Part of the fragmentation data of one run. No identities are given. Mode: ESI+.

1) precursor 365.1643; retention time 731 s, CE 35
M/Z|Rel. Int.
146.9670|11
165.1292|10
183.0211|100
203.0322|3
205.1572|5
274.1371|37
275.1837|3
305.1718|11
329.2176|2
347.2520|9

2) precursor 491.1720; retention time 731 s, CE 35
M/Z|Rel. Int.
148.9933|100
296.2702|2

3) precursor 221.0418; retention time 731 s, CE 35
M/Z|Rel. Int.
72.9014|6
85.0307|58
87.0811|3
131.0427|100
133.0792|5
149.9622|3
160.1495|15
164.8162|8
174.0844|16
175.0123|38
191.9773|9
192.8745|5
201.0610|6
203.0103|85

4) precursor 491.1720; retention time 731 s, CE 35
M/Z|Rel. Int.
148.9435|100
150.0795|4
183.0352|14
265.0854|3
344.9999|7
361.1949|22
379.1128|25

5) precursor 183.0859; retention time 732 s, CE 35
M/Z|Rel. Int.
69.0154|4
99.0406|3
111.0260|3
128.9961|13
146.9857|65
164.9907|100

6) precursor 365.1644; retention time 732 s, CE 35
M/Z|Rel. Int.
129.0064|4
146.9886|13
164.9902|6
182.9452|100
205.1010|4
274.1218|21
275.1022|4
305.2338|7
347.2269|5

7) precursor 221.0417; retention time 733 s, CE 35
M/Z|Rel. Int.
79.0354|3
84.9501|12
131.1130|100
132.8794|3
151.0452|3
157.1739|5
174.0173|11
175.0255|31
202.2445|8
203.1085|15

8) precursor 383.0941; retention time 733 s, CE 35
M/Z|Rel. Int.
172.7936|41
200.9322|48
203.1339|30
254.9756|16
279.1501|19
292.1282|100
294.7727|26
323.1689|16
348.3349|50
365.2752|29

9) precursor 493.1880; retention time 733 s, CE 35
M/Z|Rel. Int.
148.9268|100
150.0685|4
182.9354|13
242.2897|3
265.1426|3
344.7654|6
361.1088|22
379.0404|24

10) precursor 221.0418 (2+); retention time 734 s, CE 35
M/Z|Rel. Int.
85.0233|7
91.1283|3
109.0480|6
112.7742|18
131.0476|100
132.9509|4
135.0905|6
157.0721|4
174.1543|6
175.1853|38
184.9433|12
192.6626|3
202.9487|38

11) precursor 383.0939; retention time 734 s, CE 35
M/Z|Rel. Int.
143.1795|9
180.1375|9
210.9906|8
214.1381|14
214.8541|9
289.2543|12
291.2404|100
354.3744|5
364.2270|14
365.3524|8

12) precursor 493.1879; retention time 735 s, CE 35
M/Z|Rel. Int.
148.0172|5
149.0182|100
150.0903|3
182.9652|11
265.1230|3
296.3115|4
344.9519|5
361.1137|26
379.0903|25

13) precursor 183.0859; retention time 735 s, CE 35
M/Z|Rel. Int.
68.9656|4
98.9843|3
110.9885|4
129.0145|12
146.9785|64
164.9886|100

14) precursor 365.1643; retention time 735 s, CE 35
M/Z|Rel. Int.
128.9376|3
147.0945|11
165.0426|10
182.9535|100
192.0947|2
205.0736|2
274.1846|15
283.0687|9
283.7058|3
305.1537|2
347.2372|6

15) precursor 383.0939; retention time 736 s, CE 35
M/Z|Rel. Int.
159.1620|46
189.1917|42
203.2191|89
214.1719|100
221.1987|75
253.1375|22
310.0969|16
364.3237|80
365.3286|70

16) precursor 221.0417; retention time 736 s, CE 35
M/Z|Rel. Int.
84.9291|19
106.8865|6
113.0168|21
123.0757|3
130.0251|7
131.0088|100
136.8900|7
149.1734|4
173.8288|3
175.1605|44
177.1423|17
201.8564|2
203.1103|77
212.1807|6

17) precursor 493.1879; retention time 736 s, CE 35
M/Z|Rel. Int.
147.9391|4
149.0387|100
149.9523|3
182.9491|11
344.7763|4
361.1107|16
379.1457|23

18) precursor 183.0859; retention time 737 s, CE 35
M/Z|Rel. Int.
69.0367|4
99.0136|3
110.9448|4
129.0144|12
146.9465|62
164.9704|100

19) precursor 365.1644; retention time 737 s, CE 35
M/Z|Rel. Int.
129.0855|3
146.9400|15
164.9384|14
183.0587|100
192.0009|2
205.1059|3
274.0529|24
275.1224|6
283.2332|20
305.2186|5
347.1576|9

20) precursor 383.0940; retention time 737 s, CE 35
M/Z|Rel. Int.
143.0470|29
161.0221|18
192.8677|14
201.0434|14
221.0422|78
282.9733|13
292.2859|100
306.9102|7
347.2147|17
365.1017|27

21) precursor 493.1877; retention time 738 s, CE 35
M/Z|Rel. Int.
148.0209|3
149.0499|100
182.9757|10
361.1316|17
379.1004|12

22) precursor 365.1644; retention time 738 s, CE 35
M/Z|Rel. Int.
129.0292|5
146.9861|7
165.0526|12
183.0403|100
203.0385|9
205.1745|2
244.9991|2
274.2378|38
275.1912|3
283.2219|34
284.1345|3
305.1227|9
347.2273|15

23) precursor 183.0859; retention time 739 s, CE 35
M/Z|Rel. Int.
68.9649|4
99.0262|3
110.9847|4
129.0316|11
147.0233|64
164.9653|100

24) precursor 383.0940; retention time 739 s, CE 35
M/Z|Rel. Int.
213.8770|4
220.9550|9
291.6977|100
305.2995|9
341.2105|3
347.3850|9
365.2747|4

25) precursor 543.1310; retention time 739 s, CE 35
M/Z|Rel. Int.
363.2114|5
371.9866|4
381.1301|100

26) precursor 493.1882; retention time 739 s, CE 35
M/Z|Rel. Int.
148.9778|100
183.0387|8
242.2534|2
344.9211|3
361.1514|11
378.9197|12

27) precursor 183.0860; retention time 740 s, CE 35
M/Z|Rel. Int.
68.9869|4
98.9837|2
111.0663|3
129.0334|11
146.9910|61
164.9849|100

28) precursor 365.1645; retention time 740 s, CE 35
M/Z|Rel. Int.
146.9511|8
149.0283|5
165.0611|8
183.0273|65
185.0337|6
202.0692|7
203.1521|21
245.0786|5
274.0704|100
275.1085|12
283.2606|47
284.1359|24
305.1826|9
347.2504|29

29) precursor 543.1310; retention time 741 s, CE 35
M/Z|Rel. Int.
363.1153|5
381.1758|100

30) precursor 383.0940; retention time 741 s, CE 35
M/Z|Rel. Int.
201.1063|39
202.1170|5
220.8064|100
232.8083|41
322.7029|16
365.3666|39

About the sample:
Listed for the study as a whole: Petroselinum crispum, blank sample
MS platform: LTQ-FT (Thermo Fisher Scientific)
Sample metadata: cultivar: Paramount; tissue: shoot; treatment: cultivation shelf grown, 15N labeled
Project: LC-MS analysis of parsley
Repository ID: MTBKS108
